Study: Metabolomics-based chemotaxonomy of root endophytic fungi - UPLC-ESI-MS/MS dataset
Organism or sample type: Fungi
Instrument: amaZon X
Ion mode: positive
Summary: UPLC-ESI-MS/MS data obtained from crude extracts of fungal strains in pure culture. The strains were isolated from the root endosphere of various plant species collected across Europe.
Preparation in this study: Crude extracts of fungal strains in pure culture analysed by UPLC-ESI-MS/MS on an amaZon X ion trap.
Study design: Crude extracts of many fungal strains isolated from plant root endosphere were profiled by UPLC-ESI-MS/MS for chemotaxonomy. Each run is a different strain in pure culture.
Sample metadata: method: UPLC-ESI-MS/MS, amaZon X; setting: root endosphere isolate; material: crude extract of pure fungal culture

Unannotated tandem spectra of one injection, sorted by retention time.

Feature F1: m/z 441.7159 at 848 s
pic 203.1622 intensité 140
pic 217.1293 intensité 154
pic 226.0846 intensité 158
pic 257.0543 intensité 158
pic 259.0807 intensité 147
pic 261.1002 intensité 322
pic 271.1163 intensité 170
pic 305.0924 intensité 166
pic 313.2299 intensité 161
pic 367.0532 intensité 158
pic 372.1779 intensité 279
pic 382.3656 intensité 187
pic 383.3121 intensité 311
pic 399.9603 intensité 141
pic 422.0348 intensité 156
pic 422.2872 intensité 192
pic 423.3293 intensité 999
pic 424.3299 intensité 677

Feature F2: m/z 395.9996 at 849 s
pic 159.1113 intensité 64
pic 241.1080 intensité 104
pic 251.1387 intensité 284
pic 252.2241 intensité 80
pic 269.1851 intensité 376
pic 270.1571 intensité 73
pic 271.2157 intensité 126
pic 293.2134 intensité 324
pic 294.1781 intensité 106
pic 297.2715 intensité 66
pic 307.1383 intensité 127
pic 311.2126 intensité 999
pic 312.2036 intensité 215
pic 325.1964 intensité 151
pic 335.2923 intensité 115
pic 377.3111 intensité 919
pic 378.2992 intensité 240
pic 379.3317 intensité 69

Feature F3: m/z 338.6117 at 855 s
pic 134.0910 intensité 999
pic 135.0615 intensité 86
pic 170.0640 intensité 44
pic 226.0933 intensité 68
pic 252.2486 intensité 39
pic 266.1439 intensité 372
pic 267.1489 intensité 739
pic 268.1631 intensité 88
pic 282.1518 intensité 97

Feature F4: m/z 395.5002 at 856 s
pic 199.1138 intensité 79
pic 227.1639 intensité 68
pic 241.1204 intensité 86
pic 251.1664 intensité 266
pic 269.1815 intensité 388
pic 270.1738 intensité 78
pic 271.1971 intensité 142
pic 293.2018 intensité 441
pic 294.1866 intensité 129
pic 307.1868 intensité 207
pic 311.1998 intensité 999
pic 312.1744 intensité 167
pic 325.2338 intensité 138
pic 335.1829 intensité 75
pic 337.2833 intensité 65
pic 375.3350 intensité 55
pic 377.2673 intensité 894
pic 378.3084 intensité 288

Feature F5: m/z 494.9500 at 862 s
pic 242.2985 intensité 219
pic 268.2999 intensité 43
pic 270.2993 intensité 999
pic 298.3133 intensité 209

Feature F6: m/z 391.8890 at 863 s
pic 113.1017 intensité 92
pic 148.9962 intensité 999
pic 150.0190 intensité 90
pic 166.9975 intensité 239
pic 259.8325 intensité 31
pic 260.8045 intensité 63
pic 279.0652 intensité 338
pic 280.0443 intensité 36

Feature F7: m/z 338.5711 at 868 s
pic 111.1432 intensité 56
pic 121.1085 intensité 61
pic 123.1261 intensité 53
pic 135.1497 intensité 88
pic 149.1390 intensité 92
pic 163.1588 intensité 105
pic 177.1492 intensité 71
pic 191.1686 intensité 85
pic 205.1800 intensité 47
pic 219.2528 intensité 52
pic 233.2255 intensité 56
pic 240.1876 intensité 60
pic 247.2069 intensité 55
pic 282.3297 intensité 51
pic 303.2845 intensité 999
pic 304.3007 intensité 184
pic 321.2721 intensité 959
pic 322.2879 intensité 240

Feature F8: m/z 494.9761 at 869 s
pic 242.2244 intensité 250
pic 255.1947 intensité 98
pic 270.2938 intensité 999
pic 271.3051 intensité 143
pic 283.1355 intensité 92
pic 298.3594 intensité 190
pic 391.1687 intensité 64
pic 407.1266 intensité 51
pic 435.3149 intensité 57
pic 436.2648 intensité 61
pic 439.2596 intensité 52
pic 474.9449 intensité 51
pic 475.2621 intensité 101
pic 476.4509 intensité 79
pic 477.1071 intensité 66
pic 477.3145 intensité 72
pic 478.2905 intensité 61
pic 493.4211 intensité 71

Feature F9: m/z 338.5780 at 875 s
pic 107.1054 intensité 55
pic 111.1398 intensité 60
pic 121.0729 intensité 49
pic 123.1445 intensité 75
pic 135.1243 intensité 109
pic 139.1195 intensité 56
pic 149.1461 intensité 120
pic 163.1375 intensité 103
pic 191.1775 intensité 65
pic 205.1722 intensité 65
pic 219.2032 intensité 63
pic 240.1301 intensité 63
pic 247.1985 intensité 53
pic 254.2005 intensité 59
pic 303.3096 intensité 994
pic 304.2681 intensité 249
pic 321.2897 intensité 999
pic 322.2981 intensité 188

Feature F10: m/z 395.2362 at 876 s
pic 134.1217 intensité 206
pic 209.0850 intensité 134
pic 227.0858 intensité 138
pic 241.1306 intensité 123
pic 251.1471 intensité 270
pic 267.1351 intensité 139
pic 268.2066 intensité 231
pic 269.1530 intensité 447
pic 271.2456 intensité 118
pic 293.2125 intensité 405
pic 307.2221 intensité 171
pic 311.2174 intensité 799
pic 323.2095 intensité 164
pic 325.2292 intensité 186
pic 335.2001 intensité 188
pic 376.2986 intensité 117
pic 377.2887 intensité 999
pic 378.2726 intensité 208

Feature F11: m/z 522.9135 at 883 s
pic 270.3271 intensité 596
pic 296.1677 intensité 37
pic 297.1408 intensité 35
pic 298.3156 intensité 999
pic 299.3445 intensité 230
pic 465.3154 intensité 41
pic 506.3915 intensité 35

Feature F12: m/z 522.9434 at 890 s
pic 264.2699 intensité 50
pic 265.0804 intensité 54
pic 265.2808 intensité 43
pic 270.3300 intensité 852
pic 271.3044 intensité 110
pic 283.1084 intensité 86
pic 298.3350 intensité 999
pic 299.3348 intensité 211
pic 391.2178 intensité 39
pic 422.0547 intensité 38
pic 461.1468 intensité 32
pic 465.3390 intensité 47
pic 493.3459 intensité 43
pic 503.3808 intensité 67
pic 504.3565 intensité 63
pic 505.4021 intensité 76

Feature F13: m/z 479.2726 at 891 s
pic 197.1169 intensité 449
pic 239.1229 intensité 303
pic 349.1936 intensité 348
pic 353.2980 intensité 171
pic 366.3937 intensité 326
pic 369.1666 intensité 327
pic 378.4303 intensité 499
pic 379.3523 intensité 235
pic 396.4075 intensité 318
pic 405.3206 intensité 412
pic 411.1925 intensité 232
pic 427.3406 intensité 460
pic 446.0317 intensité 171
pic 448.4637 intensité 237
pic 459.3647 intensité 466
pic 460.4872 intensité 999
pic 461.3528 intensité 947
pic 462.2969 intensité 382

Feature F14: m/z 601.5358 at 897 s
pic 298.3344 intensité 261
pic 317.0696 intensité 331
pic 323.0757 intensité 413
pic 389.1475 intensité 323
pic 415.2650 intensité 419
pic 421.2000 intensité 396
pic 475.2677 intensité 282
pic 507.5980 intensité 265
pic 533.1478 intensité 251
pic 545.4789 intensité 394
pic 557.4226 intensité 286
pic 563.8036 intensité 290
pic 566.4905 intensité 222
pic 582.4802 intensité 999
pic 583.5914 intensité 663
pic 584.3005 intensité 501
pic 585.5756 intensité 233
pic 599.4022 intensité 327

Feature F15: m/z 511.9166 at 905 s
pic 197.0613 intensité 237
pic 249.0567 intensité 134
pic 255.1118 intensité 999
pic 283.0577 intensité 351
pic 286.2067 intensité 115
pic 311.1863 intensité 135
pic 327.0900 intensité 266
pic 334.2733 intensité 105
pic 367.2404 intensité 109
pic 386.3423 intensité 145
pic 399.1520 intensité 197
pic 410.3344 intensité 156
pic 443.2813 intensité 188
pic 444.6535 intensité 109
pic 476.0487 intensité 120
pic 489.0852 intensité 126
pic 493.2487 intensité 261
pic 495.0273 intensité 208

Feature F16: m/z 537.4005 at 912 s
pic 197.1573 intensité 157
pic 213.0656 intensité 139
pic 251.0756 intensité 156
pic 253.3029 intensité 177
pic 255.1318 intensité 999
pic 256.0816 intensité 139
pic 300.1223 intensité 195
pic 400.7500 intensité 167
pic 401.3395 intensité 137
pic 425.1750 intensité 160
pic 491.3535 intensité 306
pic 492.3396 intensité 181
pic 493.3302 intensité 309
pic 496.0628 intensité 189
pic 497.2948 intensité 297
pic 517.4001 intensité 137
pic 518.4431 intensité 207
pic 521.1238 intensité 136

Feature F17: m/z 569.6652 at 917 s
pic 213.0627 intensité 32
pic 255.1205 intensité 377
pic 256.2177 intensité 38
pic 271.1711 intensité 193
pic 312.2886 intensité 41
pic 313.1548 intensité 999
pic 314.1244 intensité 118

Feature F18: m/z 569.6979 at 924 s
pic 255.1250 intensité 292
pic 256.1683 intensité 46
pic 271.1006 intensité 234
pic 272.0780 intensité 62
pic 308.1875 intensité 43
pic 312.2624 intensité 47
pic 313.1628 intensité 999
pic 314.1327 intensité 140
pic 371.2168 intensité 191
pic 426.6824 intensité 59
pic 500.3417 intensité 76
pic 503.3802 intensité 45
pic 522.2307 intensité 55
pic 523.2703 intensité 58
pic 535.3303 intensité 102
pic 550.4695 intensité 100
pic 551.3530 intensité 70
pic 552.3317 intensité 64

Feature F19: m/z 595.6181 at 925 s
pic 255.1014 intensité 349
pic 256.0984 intensité 43
pic 271.0007 intensité 77
pic 313.1882 intensité 999
pic 314.1867 intensité 127
pic 315.1979 intensité 47
pic 534.2094 intensité 32
pic 576.4330 intensité 72

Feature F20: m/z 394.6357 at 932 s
pic 134.0992 intensité 999
pic 135.0824 intensité 51
pic 282.1751 intensité 80
pic 308.1879 intensité 44
pic 322.2442 intensité 182
pic 323.2399 intensité 298
pic 324.2407 intensité 40

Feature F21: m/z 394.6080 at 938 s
pic 134.1096 intensité 999
pic 135.1037 intensité 85
pic 199.0729 intensité 36
pic 251.1707 intensité 66
pic 267.1088 intensité 60
pic 268.1723 intensité 283
pic 269.1242 intensité 129
pic 282.1648 intensité 71
pic 308.2533 intensité 35
pic 309.1713 intensité 66
pic 322.2097 intensité 322
pic 323.2073 intensité 450
pic 324.2094 intensité 67
pic 335.1970 intensité 37
pic 337.2245 intensité 60

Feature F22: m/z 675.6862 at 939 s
pic 263.1022 intensité 246
pic 264.0188 intensité 38
pic 285.0965 intensité 36
pic 377.0847 intensité 70
pic 387.0537 intensité 36
pic 395.1785 intensité 38
pic 408.2723 intensité 52
pic 419.1029 intensité 830
pic 420.1280 intensité 170
pic 421.1529 intensité 90
pic 515.1780 intensité 43
pic 530.3979 intensité 56
pic 541.3407 intensité 999
pic 542.3368 intensité 386
pic 587.3251 intensité 72
pic 657.4052 intensité 105
pic 664.3384 intensité 46
pic 673.4217 intensité 46

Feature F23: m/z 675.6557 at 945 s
pic 263.0780 intensité 173
pic 335.1711 intensité 312
pic 337.2175 intensité 175
pic 339.2771 intensité 177
pic 391.2576 intensité 112
pic 419.1266 intensité 637
pic 503.2838 intensité 131
pic 541.3451 intensité 999
pic 542.3462 intensité 136
pic 613.5325 intensité 137
pic 615.4312 intensité 110
pic 637.3637 intensité 246
pic 638.4061 intensité 129
pic 655.4714 intensité 201
pic 656.4882 intensité 125
pic 657.4341 intensité 123
pic 671.3606 intensité 160
pic 673.4331 intensité 204

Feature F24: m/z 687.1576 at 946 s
pic 222.0218 intensité 156
pic 360.3068 intensité 162
pic 371.1378 intensité 289
pic 405.2033 intensité 419
pic 429.2873 intensité 406
pic 431.2958 intensité 247
pic 442.1468 intensité 219
pic 515.3176 intensité 999
pic 516.3345 intensité 268
pic 545.2440 intensité 157
pic 571.3494 intensité 156
pic 595.3478 intensité 159
pic 616.4733 intensité 284
pic 617.7430 intensité 158
pic 678.9792 intensité 168
pic 681.1296 intensité 220
pic 681.3752 intensité 226
pic 684.3754 intensité 204

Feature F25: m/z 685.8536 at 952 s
pic 309.0848 intensité 781
pic 312.0843 intensité 341
pic 371.2484 intensité 253
pic 377.1470 intensité 241
pic 387.2379 intensité 120
pic 403.4597 intensité 139
pic 409.2721 intensité 154
pic 429.9910 intensité 289
pic 431.1637 intensité 364
pic 490.9909 intensité 222
pic 515.2165 intensité 185
pic 515.3927 intensité 999
pic 545.3029 intensité 194
pic 553.3342 intensité 179
pic 612.4913 intensité 266
pic 616.4415 intensité 461
pic 617.4277 intensité 201
pic 646.3032 intensité 326

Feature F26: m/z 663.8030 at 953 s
pic 495.2861 intensité 202
pic 496.2155 intensité 118
pic 497.2840 intensité 42
pic 551.2860 intensité 626
pic 552.2909 intensité 280
pic 553.3106 intensité 58
pic 607.3561 intensité 999
pic 608.3376 intensité 244
pic 609.3101 intensité 36

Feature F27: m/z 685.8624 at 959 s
pic 313.0310 intensité 46
pic 313.2045 intensité 43
pic 329.1538 intensité 162
pic 371.2198 intensité 613
pic 372.1667 intensité 139
pic 387.1789 intensité 356
pic 388.1182 intensité 69
pic 429.2407 intensité 999
pic 430.2655 intensité 338
pic 431.3530 intensité 61
pic 603.5909 intensité 42
pic 615.5809 intensité 32

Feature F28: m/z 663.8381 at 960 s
pic 495.2689 intensité 214
pic 496.2902 intensité 141
pic 497.2170 intensité 37
pic 551.2669 intensité 621
pic 552.2920 intensité 275
pic 553.3408 intensité 61
pic 607.3317 intensité 999
pic 608.3243 intensité 267

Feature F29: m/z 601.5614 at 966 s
pic 245.2210 intensité 33
pic 319.3234 intensité 46
pic 345.0853 intensité 30
pic 349.1774 intensité 999
pic 350.1178 intensité 81
pic 415.1728 intensité 41
pic 425.4387 intensité 36
pic 459.3533 intensité 222
pic 545.4059 intensité 61
pic 585.3857 intensité 34
pic 599.4468 intensité 327

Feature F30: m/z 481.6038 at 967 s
pic 283.1146 intensité 74
pic 325.2330 intensité 128
pic 326.2589 intensité 41
pic 355.1813 intensité 999
pic 356.1915 intensité 255
pic 453.2295 intensité 53
pic 454.3026 intensité 37

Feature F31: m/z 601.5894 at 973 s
pic 319.1940 intensité 80
pic 320.2449 intensité 38
pic 349.1443 intensité 999
pic 350.1813 intensité 139
pic 415.1992 intensité 35
pic 434.3656 intensité 43
pic 459.2893 intensité 100
pic 460.3132 intensité 38
pic 471.3865 intensité 39
pic 472.2412 intensité 36
pic 531.3207 intensité 111
pic 532.3269 intensité 105
pic 533.2703 intensité 32
pic 543.5057 intensité 34
pic 545.3573 intensité 44
pic 582.5602 intensité 67
pic 599.4282 intensité 225

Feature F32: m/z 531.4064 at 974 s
pic 195.0208 intensité 999
pic 196.0282 intensité 60
pic 221.1089 intensité 56
pic 251.0847 intensité 336
pic 277.1475 intensité 63
pic 337.2287 intensité 234
pic 349.1293 intensité 212
pic 350.1673 intensité 64
pic 359.1656 intensité 147
pic 359.3802 intensité 116
pic 385.1270 intensité 65
pic 439.3474 intensité 97
pic 493.3260 intensité 55
pic 499.5095 intensité 57
pic 513.3411 intensité 164
pic 514.4127 intensité 137
pic 515.3167 intensité 64
pic 529.3795 intensité 101

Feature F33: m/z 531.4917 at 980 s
pic 195.0580 intensité 999
pic 217.1780 intensité 121
pic 251.0403 intensité 330
pic 329.2630 intensité 170
pic 337.2054 intensité 127
pic 349.1348 intensité 660
pic 359.1977 intensité 417
pic 359.3146 intensité 122
pic 362.7132 intensité 197
pic 395.3518 intensité 148
pic 396.3212 intensité 121
pic 463.1523 intensité 192
pic 463.3385 intensité 172
pic 485.2288 intensité 160
pic 493.4066 intensité 140
pic 513.3254 intensité 237
pic 514.3154 intensité 144
pic 515.3096 intensité 165

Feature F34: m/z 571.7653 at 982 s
pic 235.0495 intensité 999
pic 236.0837 intensité 112
pic 291.1396 intensité 694
pic 292.1434 intensité 187
pic 293.0377 intensité 73
pic 337.1612 intensité 85
pic 340.1232 intensité 67
pic 359.2198 intensité 88
pic 371.1250 intensité 476
pic 372.0956 intensité 75
pic 441.2667 intensité 134
pic 442.2081 intensité 77
pic 511.3611 intensité 82
pic 513.2781 intensité 70
pic 514.2089 intensité 71
pic 552.4745 intensité 185
pic 553.3868 intensité 306
pic 555.4240 intensité 77

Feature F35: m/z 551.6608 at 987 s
pic 220.9606 intensité 354
pic 298.2428 intensité 779
pic 323.2305 intensité 479
pic 393.2125 intensité 417
pic 425.1046 intensité 971
pic 465.1373 intensité 517
pic 466.1096 intensité 450
pic 477.3364 intensité 409
pic 493.1760 intensité 429
pic 504.4049 intensité 446
pic 504.9626 intensité 414
pic 509.4414 intensité 999
pic 510.2586 intensité 562
pic 522.0220 intensité 394
pic 532.3589 intensité 368
pic 533.1611 intensité 545
pic 533.3539 intensité 468
pic 534.3505 intensité 549

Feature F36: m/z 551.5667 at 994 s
pic 237.1676 intensité 325
pic 272.2348 intensité 394
pic 287.2983 intensité 356
pic 298.3340 intensité 469
pic 323.1434 intensité 395
pic 355.1781 intensité 379
pic 397.2032 intensité 500
pic 465.3214 intensité 990
pic 472.7406 intensité 318
pic 477.2447 intensité 688
pic 502.5217 intensité 401
pic 509.2455 intensité 336
pic 518.3651 intensité 367
pic 520.4381 intensité 300
pic 532.3690 intensité 346
pic 533.2787 intensité 923
pic 534.3033 intensité 543
pic 535.4783 intensité 999

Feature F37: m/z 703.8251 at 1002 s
pic 263.1071 intensité 222
pic 285.1167 intensité 38
pic 419.1418 intensité 625
pic 420.1855 intensité 210
pic 569.3287 intensité 999
pic 570.3174 intensité 190
pic 602.3342 intensité 34
pic 635.4279 intensité 475
pic 636.3678 intensité 149
pic 654.4918 intensité 46
pic 683.5109 intensité 56
pic 683.8423 intensité 33
pic 684.7113 intensité 37
pic 701.5557 intensité 32

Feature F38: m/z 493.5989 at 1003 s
pic 243.1115 intensité 46
pic 261.1874 intensité 60
pic 269.1784 intensité 118
pic 381.2424 intensité 999
pic 382.2321 intensité 181
pic 475.3572 intensité 63
pic 476.3130 intensité 45

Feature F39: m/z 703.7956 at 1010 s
pic 263.1001 intensité 79
pic 285.0595 intensité 53
pic 419.1981 intensité 200
pic 420.1266 intensité 55
pic 430.8327 intensité 85
pic 566.7741 intensité 43
pic 569.3387 intensité 336
pic 570.3522 intensité 110
pic 573.3311 intensité 32
pic 577.4229 intensité 30
pic 635.4347 intensité 999
pic 636.4166 intensité 432
pic 641.0993 intensité 73
pic 666.6998 intensité 31
pic 686.4338 intensité 33
pic 695.8702 intensité 35
pic 701.3415 intensité 40
pic 701.5676 intensité 34

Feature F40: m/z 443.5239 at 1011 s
pic 159.0231 intensité 59
pic 226.9005 intensité 200
pic 259.0682 intensité 62
pic 261.0746 intensité 999
pic 262.0649 intensité 156
pic 271.1223 intensité 58
pic 275.0430 intensité 58
pic 306.7952 intensité 228
pic 308.8288 intensité 198
pic 373.1738 intensité 78
pic 385.9664 intensité 57
pic 388.3286 intensité 74
pic 400.3075 intensité 95
pic 403.0414 intensité 67
pic 420.4624 intensité 60
pic 425.3349 intensité 281
pic 427.2459 intensité 91
pic 441.2498 intensité 81

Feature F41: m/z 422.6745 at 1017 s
pic 134.1015 intensité 157
pic 148.1231 intensité 93
pic 195.0885 intensité 44
pic 296.2037 intensité 41
pic 322.2101 intensité 94
pic 336.2739 intensité 999
pic 337.2615 intensité 434
pic 338.2092 intensité 63
pic 350.2736 intensité 88
pic 351.3187 intensité 47
pic 377.0288 intensité 31

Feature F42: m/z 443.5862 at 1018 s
pic 226.7947 intensité 71
pic 247.2410 intensité 78
pic 261.0966 intensité 999
pic 262.1204 intensité 116
pic 280.9757 intensité 72
pic 302.1925 intensité 72
pic 304.1620 intensité 74
pic 306.7903 intensité 289
pic 308.8253 intensité 165
pic 315.0221 intensité 123
pic 374.7092 intensité 97
pic 383.2089 intensité 71
pic 397.1848 intensité 73
pic 423.4544 intensité 66
pic 424.3062 intensité 122
pic 425.3247 intensité 228
pic 426.2960 intensité 113
pic 435.3659 intensité 81

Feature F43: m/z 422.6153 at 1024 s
pic 134.1226 intensité 80
pic 148.1010 intensité 112
pic 195.1146 intensité 59
pic 239.1223 intensité 32
pic 296.2204 intensité 42
pic 322.1846 intensité 67
pic 323.2217 intensité 38
pic 336.2447 intensité 999
pic 337.2468 intensité 259
pic 350.2608 intensité 78
pic 351.2707 intensité 86
pic 364.2846 intensité 35
pic 377.0207 intensité 36

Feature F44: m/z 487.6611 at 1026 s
pic 149.0830 intensité 170
pic 180.0422 intensité 123
pic 189.0524 intensité 127
pic 287.2010 intensité 139
pic 305.1363 intensité 999
pic 330.2274 intensité 177
pic 339.1674 intensité 305
pic 340.1928 intensité 111
pic 419.2943 intensité 162
pic 427.2697 intensité 110
pic 440.1770 intensité 123
pic 442.2713 intensité 127
pic 443.4165 intensité 165
pic 468.3099 intensité 130
pic 469.1279 intensité 120
pic 470.3329 intensité 270
pic 471.1970 intensité 373
pic 476.7932 intensité 154

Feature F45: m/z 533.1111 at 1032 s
pic 182.1155 intensité 54
pic 195.0307 intensité 707
pic 196.0509 intensité 102
pic 216.1876 intensité 44
pic 251.0965 intensité 353
pic 339.3276 intensité 153
pic 349.1086 intensité 394
pic 350.1555 intensité 75
pic 361.2772 intensité 101
pic 397.9593 intensité 48
pic 434.1942 intensité 46
pic 484.5218 intensité 55
pic 489.3096 intensité 55
pic 513.1936 intensité 62
pic 514.3542 intensité 47
pic 515.2704 intensité 68
pic 516.4213 intensité 69
pic 531.3716 intensité 999

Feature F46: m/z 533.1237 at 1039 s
pic 163.0216 intensité 44
pic 195.0339 intensité 364
pic 251.0607 intensité 122
pic 317.1351 intensité 79
pic 349.1685 intensité 420
pic 361.2401 intensité 39
pic 419.3920 intensité 57
pic 439.1155 intensité 37
pic 445.2049 intensité 41
pic 471.4099 intensité 40
pic 473.3788 intensité 55
pic 477.4478 intensité 37
pic 513.1769 intensité 37
pic 513.3608 intensité 44
pic 514.4204 intensité 92
pic 515.2352 intensité 55
pic 517.1609 intensité 36
pic 531.3496 intensité 999

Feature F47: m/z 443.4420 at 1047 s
pic 172.9358 intensité 146
pic 226.1158 intensité 144
pic 226.8356 intensité 292
pic 261.0659 intensité 999
pic 263.0291 intensité 150
pic 271.1194 intensité 130
pic 274.0470 intensité 121
pic 306.8425 intensité 541
pic 308.7910 intensité 343
pic 355.0892 intensité 121
pic 373.1982 intensité 150
pic 374.8570 intensité 155
pic 399.1302 intensité 125
pic 401.9852 intensité 143
pic 412.1693 intensité 155
pic 424.3409 intensité 276
pic 426.2683 intensité 224
pic 441.3283 intensité 142

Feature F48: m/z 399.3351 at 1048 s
pic 130.1739 intensité 621
pic 131.1660 intensité 336
pic 152.0217 intensité 65
pic 198.9069 intensité 69
pic 206.8968 intensité 84
pic 217.1251 intensité 238
pic 218.0649 intensité 90
pic 239.9282 intensité 123
pic 285.1998 intensité 65
pic 312.1875 intensité 74
pic 315.3656 intensité 82
pic 324.0219 intensité 68
pic 327.3787 intensité 73
pic 340.3472 intensité 280
pic 341.3651 intensité 999
pic 380.2376 intensité 141
pic 381.2607 intensité 175
pic 382.3240 intensité 123

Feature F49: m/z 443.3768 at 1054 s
pic 226.8504 intensité 380
pic 258.0024 intensité 88
pic 261.0968 intensité 999
pic 306.7775 intensité 473
pic 308.7823 intensité 378
pic 317.2340 intensité 121
pic 343.3030 intensité 93
pic 344.2507 intensité 150
pic 373.7310 intensité 96
pic 421.0833 intensité 89
pic 423.4255 intensité 243
pic 424.0752 intensité 115
pic 424.3845 intensité 122
pic 425.3882 intensité 258
pic 426.1463 intensité 118
pic 426.3383 intensité 178
pic 427.1707 intensité 86
pic 441.4485 intensité 167

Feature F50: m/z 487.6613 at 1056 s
pic 201.1158 intensité 120
pic 261.0793 intensité 80
pic 279.9973 intensité 86
pic 291.1784 intensité 82
pic 305.1075 intensité 999
pic 339.1696 intensité 89
pic 361.1510 intensité 79
pic 371.0727 intensité 97
pic 413.2053 intensité 192
pic 414.1587 intensité 102
pic 415.0988 intensité 98
pic 429.3452 intensité 94
pic 440.8755 intensité 112
pic 441.2744 intensité 100
pic 443.3585 intensité 108
pic 471.0196 intensité 93
pic 471.2999 intensité 167
pic 485.2209 intensité 98

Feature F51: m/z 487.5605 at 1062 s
pic 260.9641 intensité 68
pic 286.1087 intensité 78
pic 305.1064 intensité 999
pic 337.2218 intensité 76
pic 339.2277 intensité 163
pic 345.1183 intensité 68
pic 361.0533 intensité 83
pic 362.8362 intensité 95
pic 371.1314 intensité 101
pic 413.1721 intensité 173
pic 415.1374 intensité 96
pic 429.1713 intensité 108
pic 441.1455 intensité 133
pic 441.4557 intensité 82
pic 443.3523 intensité 76
pic 458.1021 intensité 79
pic 468.2087 intensité 104
pic 471.2732 intensité 220

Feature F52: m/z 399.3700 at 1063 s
pic 180.0109 intensité 256
pic 217.1147 intensité 886
pic 235.1389 intensité 225
pic 256.2129 intensité 253
pic 285.2726 intensité 250
pic 296.3491 intensité 999
pic 299.1310 intensité 303
pic 312.8358 intensité 270
pic 314.2457 intensité 331
pic 327.3650 intensité 592
pic 330.8112 intensité 274
pic 363.2353 intensité 278
pic 371.7700 intensité 249
pic 373.9609 intensité 341
pic 376.4088 intensité 252
pic 376.7628 intensité 447
pic 379.3596 intensité 708
pic 381.2159 intensité 225

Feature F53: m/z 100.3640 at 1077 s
pic 100.3474 intensité 614
pic 100.6254 intensité 999

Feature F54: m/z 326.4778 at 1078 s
pic 187.2205 intensité 260
pic 198.9341 intensité 305
pic 212.9888 intensité 342
pic 233.0009 intensité 993
pic 234.9722 intensité 628
pic 239.1105 intensité 257
pic 255.0589 intensité 269
pic 258.0530 intensité 298
pic 265.2851 intensité 302
pic 269.0645 intensité 352
pic 276.1470 intensité 281
pic 279.1151 intensité 608
pic 280.0454 intensité 369
pic 284.1392 intensité 475
pic 301.8068 intensité 999
pic 303.8088 intensité 681
pic 311.1451 intensité 360
pic 324.8062 intensité 272

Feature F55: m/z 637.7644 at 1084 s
pic 301.2415 intensité 204
pic 335.2517 intensité 365
pic 337.2043 intensité 199
pic 357.1735 intensité 999
pic 359.2177 intensité 776
pic 379.2715 intensité 142
pic 412.6861 intensité 117
pic 479.2442 intensité 119
pic 505.3140 intensité 151
pic 585.9907 intensité 131
pic 592.2488 intensité 151
pic 601.3976 intensité 345
pic 612.7004 intensité 117
pic 615.8670 intensité 158
pic 618.3282 intensité 137
pic 619.3621 intensité 166
pic 619.8292 intensité 155
pic 620.5607 intensité 263

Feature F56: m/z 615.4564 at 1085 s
pic 303.1930 intensité 56
pic 325.1639 intensité 48
pic 335.2369 intensité 86
pic 337.2427 intensité 82
pic 339.2306 intensité 63
pic 357.2967 intensité 50
pic 489.2905 intensité 59
pic 503.3778 intensité 73
pic 505.4318 intensité 109
pic 517.4847 intensité 60
pic 523.4687 intensité 197
pic 531.3790 intensité 80
pic 541.4755 intensité 99
pic 545.3854 intensité 53
pic 557.4539 intensité 49
pic 579.3622 intensité 67
pic 597.4683 intensité 999
pic 598.4180 intensité 320

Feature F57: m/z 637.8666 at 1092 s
pic 301.2061 intensité 588
pic 302.1394 intensité 149
pic 303.2325 intensité 357
pic 335.2389 intensité 156
pic 336.9284 intensité 143
pic 337.2779 intensité 146
pic 357.2022 intensité 999
pic 358.2142 intensité 141
pic 359.2504 intensité 993
pic 360.2072 intensité 236
pic 375.2284 intensité 160
pic 450.9281 intensité 139
pic 477.0223 intensité 142
pic 558.2853 intensité 201
pic 603.3438 intensité 150
pic 615.3791 intensité 260
pic 618.4555 intensité 292
pic 624.5223 intensité 235

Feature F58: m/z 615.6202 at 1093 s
pic 241.1476 intensité 67
pic 261.1770 intensité 77
pic 283.2288 intensité 72
pic 317.2849 intensité 77
pic 335.3353 intensité 69
pic 337.2978 intensité 146
pic 339.2681 intensité 94
pic 477.3199 intensité 94
pic 505.3953 intensité 148
pic 523.4280 intensité 237
pic 524.4681 intensité 110
pic 531.3477 intensité 116
pic 541.3687 intensité 95
pic 545.3691 intensité 115
pic 559.4817 intensité 92
pic 595.3512 intensité 63
pic 597.4373 intensité 999
pic 598.4235 intensité 328

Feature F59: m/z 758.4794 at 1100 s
pic 664.3502 intensité 999
pic 665.3386 intensité 609
pic 666.4223 intensité 261
pic 682.3026 intensité 72
pic 710.3325 intensité 595
pic 710.7601 intensité 130
pic 711.1380 intensité 173
pic 711.3845 intensité 217
pic 712.1177 intensité 113
pic 720.1519 intensité 68
pic 721.8638 intensité 79
pic 737.2901 intensité 72
pic 737.8254 intensité 92
pic 738.9885 intensité 68
pic 739.4034 intensité 70
pic 746.0898 intensité 75
pic 748.5201 intensité 85
pic 754.2351 intensité 70

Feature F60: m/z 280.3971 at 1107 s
pic 150.0373 intensité 33
pic 153.0240 intensité 115
pic 154.0663 intensité 31
pic 180.0302 intensité 999
pic 181.0131 intensité 46
pic 182.0580 intensité 124
